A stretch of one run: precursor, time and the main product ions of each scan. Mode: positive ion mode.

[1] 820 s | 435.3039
**m (10 to 40%)** 109.103	110.105	135.101	149.021	164.983	175.146	179.000	193.099	194.997	195.994	197.004	210.040	210.986	211.056	213.005	213.055	228.988	242.845	264.281	268.095	305.186	321.166	322.168	432.375	433.309
**s (over 40%)** 193.049	194.053	209.043

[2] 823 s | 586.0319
**m (10 to 40%)** 140.135	164.180	170.970	177.121	199.919	208.954	252.049	271.022	288.923	291.986	295.184	299.193	326.759	329.229	343.957	362.875	373.966	395.290	413.971	417.034	475.983	477.130	530.545	555.519	559.011	583.458	584.431
**s (over 40%)** 558.001

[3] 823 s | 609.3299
**m (10 to 40%)** 136.073	142.157	162.032	184.879	189.044	203.156	212.138	227.079	235.156	236.231	259.117	282.272	288.835	289.268	295.163	325.202	327.223	390.202	402.261	408.119	493.460	550.429	590.067	591.512	606.564	606.662	607.422
**s (over 40%)** 609.331

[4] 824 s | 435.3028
**w (up to 10%)** 105.039	111.083	137.126	158.997	164.215	189.169	212.996	225.196	284.759	287.095	294.167	296.257	307.181	354.031	408.247	417.208	432.407
**m (10 to 40%)** 194.047	195.056	210.045	211.036	211.060	212.060	305.164	306.160	321.167
**s (over 40%)** 193.049	209.043

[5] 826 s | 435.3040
**w (up to 10%)** 107.076	109.105	119.056	147.064	175.140	181.002	184.887	186.000	187.039	194.990	209.092	261.978	305.170	306.168	325.119	433.172
**m (10 to 40%)** 98.927	98.983	133.002	178.990	194.048	210.042	211.044	227.025	321.165	323.184
**s (over 40%)** 193.050	209.043

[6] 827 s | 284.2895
**m (10 to 40%)** 93.066	95.081	97.101	100.078	109.103	115.961	135.081	135.127	145.098	148.129	149.130	173.050	178.973	183.113	185.092	187.111	208.136	216.145	230.854	241.145
**s (over 40%)** 143.085	161.092	171.096	175.143	201.125	238.870	245.189	284.291

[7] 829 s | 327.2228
**w (up to 10%)** 93.083	123.111	127.073	135.076	135.122	157.074	173.043	177.156	181.118	184.966	203.098	207.128	219.897	227.172	247.041	265.151	267.197	270.273	283.161	285.135	297.175	311.190
**m (10 to 40%)** 103.036	116.047	116.970	153.130	198.136
**s (over 40%)** 327.221

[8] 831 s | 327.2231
**w (up to 10%)** 97.062	98.978	114.097	137.128	140.974	204.089	211.100	241.061
**m (10 to 40%)** 96.091	107.080	116.054	121.058	121.099	127.116	157.101	163.074	167.063	190.023	211.146	214.158	231.162	253.121	267.259	286.250	288.991	311.249	312.229
**s (over 40%)** 327.224

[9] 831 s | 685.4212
**w (up to 10%)** 125.093	199.058	245.102	267.994	273.735	275.171	278.272	284.260	326.975	344.098	356.080	357.049	357.229	360.011	366.139	374.354	497.263	505.339	552.198	559.241	602.493	608.068	648.474	650.110	683.284	683.463
**m (10 to 40%)** 553.312
**s (over 40%)** 685.418

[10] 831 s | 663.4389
**m (10 to 40%)** 62.890	105.068	131.077	149.038	161.097	269.128	329.135	341.011	343.209	359.024	359.189	383.139	439.199	440.198	461.372	463.818	495.988	496.263	497.250	552.322	607.375	607.500	608.376	660.454	661.455	663.448
**s (over 40%)** 495.254	551.310

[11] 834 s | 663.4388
**w (up to 10%)** 219.169	268.253	283.250	291.226	298.161	328.056	355.044	389.314	428.702	481.188	553.321	582.322	608.369	615.578	622.011
**m (10 to 40%)** 284.248	383.133	440.199	552.316	552.327	607.377	609.386	660.451	663.442
**s (over 40%)** 439.194	495.248	496.256	551.317

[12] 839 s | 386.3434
**w (up to 10%)** 93.071	97.067	111.117	116.056	121.108	136.117	137.097	157.113	160.969	167.166	184.171	190.898	212.009	213.220	231.163	232.922	245.172	254.251	274.184	327.229	338.348	339.192	341.230	355.982	370.312	371.313	384.317
**s (over 40%)** 386.346

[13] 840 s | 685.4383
**w (up to 10%)** 115.083	177.142	238.942	241.982	246.140	288.097	317.287	334.288	355.070	369.137	378.093	496.143	496.261	497.273	505.350	507.807	553.341	554.345	608.406	610.419	636.385	655.384	659.022	664.470	665.491	674.239	683.533
**s (over 40%)** 685.440

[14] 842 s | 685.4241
**w (up to 10%)** 111.031	135.079	177.128	199.036	244.888	261.112	279.226	342.280	379.314	383.324	396.967	413.156	428.158	430.089	496.259	497.270	498.375	505.330	526.002	529.088	552.325	576.356	609.389	629.410	635.296	665.462	683.422
**s (over 40%)** 685.424

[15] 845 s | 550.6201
**w (up to 10%)** 98.990	101.061	119.085	146.110	154.087	155.083	188.990	211.148	225.031	257.190	292.260	292.294	298.352	305.142	310.309	325.297	344.122	381.146	422.899	434.438	453.184	479.182	483.888	493.992	496.279	501.412	531.484
**s (over 40%)** 550.619

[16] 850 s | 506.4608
**w (up to 10%)** 113.131	124.079	125.062	127.143	134.091	139.107	139.142	147.117	149.035	162.063	183.203	203.148	245.065	246.227	256.248	257.121	257.182	271.271	291.847	322.254	337.124	344.212	351.154	364.305	411.100	434.361	504.408
**s (over 40%)** 506.459

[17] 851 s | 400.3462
**w (up to 10%)** 98.959	103.004	149.134	161.024	174.137	180.954	194.127	199.102	214.935	244.165	260.115	274.936	280.201	284.165	285.094	285.957	288.227	291.265	291.988	292.151	313.923	331.199	334.271	361.225	384.323	387.203	398.327
**s (over 40%)** 400.350

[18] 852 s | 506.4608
**w (up to 10%)** 113.128	127.149	135.087	139.106	141.161	149.059	149.127	157.103	167.101	197.146	199.967	216.924	246.226	271.185	277.145	299.089	309.180	323.061	337.114	375.219	385.164	394.370	435.358	485.314	489.171	498.531	503.458
**s (over 40%)** 506.458

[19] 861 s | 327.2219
**m (10 to 40%)** 98.981	121.062	135.113	142.121	149.128	153.085	159.075	163.106	165.108	167.037	176.849	184.023	197.060	197.118	202.046	215.891	220.864	230.860	256.247	263.034	265.247	270.207	281.200	289.230	293.290	323.243	325.199
**s (over 40%)** 327.221

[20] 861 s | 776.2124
**w (up to 10%)** 167.052	224.058	286.003	287.002	300.053	301.053	373.086	415.026
**m (10 to 40%)** 147.061	149.042	225.037	266.993	281.045	282.043	285.004	297.073	341.012	356.063	357.058	359.021	360.018	371.093	372.092	429.076	430.076
**s (over 40%)** 223.058	299.055	355.062

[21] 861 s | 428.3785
**w (up to 10%)** 130.156	145.122	149.144	177.119	212.097	225.031	226.040	231.167	261.177	265.069	325.204	339.224	386.116	389.122	409.203
**m (10 to 40%)** 109.068	121.101	142.995	145.060	161.092	236.199	253.037	287.158	303.111	333.341	370.306	426.369
**s (over 40%)** 428.377

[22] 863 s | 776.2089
**w (up to 10%)** 224.059	342.004	417.031
**m (10 to 40%)** 147.062	149.044	167.051	225.036	266.995	281.046	283.034	285.000	287.004	297.077	299.051	301.054	341.002	343.009	357.061	359.020	360.021	429.084	430.078	432.085	446.110
**s (over 40%)** 223.058	355.061	356.061	371.089

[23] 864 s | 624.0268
**w (up to 10%)** 393.966	413.971	415.970	455.981	475.987	477.982	558.008	624.025
**m (10 to 40%)** 539.999
**s (over 40%)** 622.021

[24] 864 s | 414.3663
**w (up to 10%)** 121.092	129.051	133.063	136.116	141.134	145.090	159.106	171.177	172.117	177.155	209.119	216.028	235.234	241.180	244.157	249.084	251.231	254.126	261.032	261.068	327.175	380.256	395.291	400.361
**m (10 to 40%)** 107.087	231.188	369.256
**s (over 40%)** 414.365

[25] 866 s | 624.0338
**w (up to 10%)** 393.971	413.978	415.974	455.989	475.994	477.990	558.015	624.035
**m (10 to 40%)** 540.008
**s (over 40%)** 622.031

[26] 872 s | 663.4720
**m (10 to 40%)** 133.091	165.093	219.174	222.157	229.005	247.194	310.259	321.076	327.084	335.274	371.248	373.361	383.147	383.219	440.222	496.285	497.316	552.344	607.399	607.876	608.412	623.635	661.462	661.539	663.480
**s (over 40%)** 439.215	495.278	551.342

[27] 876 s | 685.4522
**w (up to 10%)** 165.090	229.206	237.116	271.237	291.059	331.205	343.188	352.194	355.245	357.083	409.794	453.798	513.836	517.343	533.352	534.294	553.340	574.615	675.000	679.811	683.425
**m (10 to 40%)** 108.093	319.176	373.091	415.139	496.271	683.555
**s (over 40%)** 685.450

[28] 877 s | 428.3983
**w (up to 10%)** 116.058	119.094	132.113	151.085	162.977	172.122	173.998	175.153	176.997	182.106	185.017	195.173	219.132	225.048	225.072	233.943	262.090	335.330	349.223	370.262	385.081	413.381	417.852
**m (10 to 40%)** 97.115	127.013	202.027	260.037
**s (over 40%)** 428.400

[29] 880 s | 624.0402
**w (up to 10%)** 331.960	393.978	413.985	415.979	455.995	476.001	477.998	541.019	558.027	624.045
**m (10 to 40%)** 540.017
**s (over 40%)** 622.041

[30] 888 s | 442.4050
**w (up to 10%)** 173.117	176.112	185.149	186.021	201.806	210.004	213.022	231.071	231.098	233.103	235.089	257.162	273.999	303.022	346.725	353.181	353.689	354.119	354.190	377.412	382.095	382.219	399.371	424.379	438.919	440.512
**m (10 to 40%)** 352.681
**s (over 40%)** 442.404

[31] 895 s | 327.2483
**w (up to 10%)** 116.050	118.055	148.960	149.061	154.078	155.092	157.046	158.001	166.109	173.047	174.993	192.882	195.130	199.011	213.169	215.127	215.900	227.130	238.893	245.211	270.131	281.920	290.228	307.107	311.268	325.232	325.299
**s (over 40%)** 327.248

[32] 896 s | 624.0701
**w (up to 10%)** 331.972	351.981	393.991	414.001	415.996	456.014	476.021	478.016	541.036	558.048	624.063
**m (10 to 40%)** 540.037
**s (over 40%)** 622.064

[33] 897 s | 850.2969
**w (up to 10%)** 147.076	225.058	300.135	343.042	360.050	372.127	415.042	417.063	431.102
**m (10 to 40%)** 149.052	221.100	267.013	281.064	285.020	297.105	299.079	300.075	341.033	356.088	357.090	359.048	361.052	371.124	373.102	429.110	430.112
**s (over 40%)** 223.078	355.091

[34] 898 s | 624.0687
**w (up to 10%)** 331.973	393.992	413.998	415.998	456.014	476.022	478.017	541.039	558.049	624.069
**m (10 to 40%)** 540.036
**s (over 40%)** 622.065

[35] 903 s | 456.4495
**w (up to 10%)** 124.059	185.050	195.104	212.163	231.990	242.074	246.200	249.126	256.112	258.062	270.183	285.062	309.071	318.806	325.155	344.249	367.203	368.228	371.186	413.291	415.221	417.217	434.958	442.410	448.250	454.267
**m (10 to 40%)** 116.064
**s (over 40%)** 456.450

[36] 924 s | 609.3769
**m (10 to 40%)** 147.084	185.143	187.172	207.048	229.004	255.076	279.142	283.277	296.063	325.146	327.241	332.946	333.007	344.200	354.742	381.104	381.212	405.187	483.400	571.515	581.433	592.113	606.703	607.391	607.454	607.516	607.575
**s (over 40%)** 609.382

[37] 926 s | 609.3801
**w (up to 10%)** 137.100	137.135	164.974	177.121	179.982	181.960	189.051	215.076	219.156	242.119	280.965	281.078	285.038	318.241	341.109	346.280	355.192	417.236	439.312	522.262	559.063	571.506
**m (10 to 40%)** 135.090	158.978	170.032	296.755	395.218
**s (over 40%)** 609.375

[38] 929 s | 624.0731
**w (up to 10%)** 331.975	393.996	414.007	456.015	458.011	476.022	478.019	541.044	558.048	622.191	624.076
**m (10 to 40%)** 540.037
**s (over 40%)** 622.068

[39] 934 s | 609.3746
**w (up to 10%)** 149.134	189.030	241.176	269.011	287.191	290.251	303.138	319.246	341.213	353.097	353.359	355.335	357.094	391.222	395.266	447.332	475.462	479.275	481.332	496.061	519.405	571.288	593.628	607.349	607.460	607.580
**m (10 to 40%)** 607.423
**s (over 40%)** 609.374

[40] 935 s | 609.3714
**w (up to 10%)** 128.990	199.092	215.085	237.019	259.146	287.133	305.142	321.170	327.255	347.039	418.235	422.261	459.381	469.938	472.424	473.319	531.405	537.522	560.492	564.537	565.397	571.254	596.843	606.443	607.423	607.717
**m (10 to 40%)** 331.237
**s (over 40%)** 609.374

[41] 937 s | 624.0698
**w (up to 10%)** 351.979	393.989	413.999	415.994	456.011	476.014	478.012	541.039	558.046	624.063
**m (10 to 40%)** 540.036
**s (over 40%)** 622.062

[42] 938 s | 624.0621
**w (up to 10%)** 290.940	331.972	351.976	393.992	395.995	413.994	415.998	456.008	458.011	476.015	478.011	541.039	558.041	624.062
**m (10 to 40%)** 540.033
**s (over 40%)** 622.060

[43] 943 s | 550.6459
**w (up to 10%)** 306.089	310.714	311.195	343.248	344.240	373.239	407.249	414.182	484.246	522.372	527.300
**m (10 to 40%)** 139.122	181.096	211.093	231.149	271.137	273.042	283.259	289.181	365.229	367.223	381.174	393.267	443.490	491.460	541.554	547.406
**s (over 40%)** 550.648

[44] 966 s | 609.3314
**w (up to 10%)** 262.061	374.210	386.151	441.146	606.504
**m (10 to 40%)** 190.984	226.963	236.990	255.057	260.009	343.212	369.236	373.229	397.253	406.036	409.130	453.789	471.182	500.583	511.255	521.763	550.265	563.261	570.996	607.380	607.398	607.646
**s (over 40%)** 609.335

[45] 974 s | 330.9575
**w (up to 10%)** 150.970	151.859	155.855	192.887	220.896	229.905	231.909	239.105	239.155	252.899	268.939	279.940	282.934	285.176	292.928	310.066
**m (10 to 40%)** 232.906	242.897	250.897	288.930	290.928
**s (over 40%)** 228.907	230.907	238.903	240.900	248.898	278.935	280.931

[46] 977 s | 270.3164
**m (10 to 40%)** 97.969	129.999	133.972	135.830	137.075	148.089	149.034	156.887	165.036	167.944	173.127	174.899	183.128	187.118	189.124	190.880	192.882	195.819	208.893	211.868	223.052	230.077	231.136	235.137	235.872	245.808	253.142
**s (over 40%)** 270.315

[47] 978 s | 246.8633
**w (up to 10%)** 89.043	113.961	129.874	137.042	141.966	149.087	154.970	156.874	157.874	158.866	162.876	165.114	190.877	200.807	202.874	207.131	214.888	218.868
**m (10 to 40%)** 107.063	125.093	128.875	131.975	148.087	161.867	172.864	173.870	189.116
**s (over 40%)** 124.087

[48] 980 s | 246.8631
**w (up to 10%)** 136.952	143.863	146.992	163.108	190.800	200.059	202.873	206.874	209.873	215.039	220.881	230.149
**m (10 to 40%)** 97.969	107.061	125.089	127.860	128.875	148.088	164.994	165.115	172.867	180.888	189.110	189.862	190.873	192.879	213.863
**s (over 40%)** 124.086

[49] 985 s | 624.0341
**w (up to 10%)** 331.954	393.971	413.977	455.987	475.993	477.990	541.008	558.016	624.034
**m (10 to 40%)** 540.005
**s (over 40%)** 622.029

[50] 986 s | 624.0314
**w (up to 10%)** 393.970	413.976	415.972	455.986	475.993	477.988	541.009	558.015	624.034
**m (10 to 40%)** 540.005
**s (over 40%)** 622.029

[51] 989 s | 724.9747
**m (10 to 40%)** 210.117	226.892	230.907	246.858	271.905	282.889	442.025	450.941	463.779	496.905	498.732	503.699	538.737	547.259	551.877	582.003	602.034	637.930	663.936	680.970	681.953	683.955	684.081	702.949	711.961	712.965
**s (over 40%)** 701.956	703.953

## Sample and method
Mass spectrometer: maXis
Method: aqueous extract, maXis
Run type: blank
Project: Human dataset
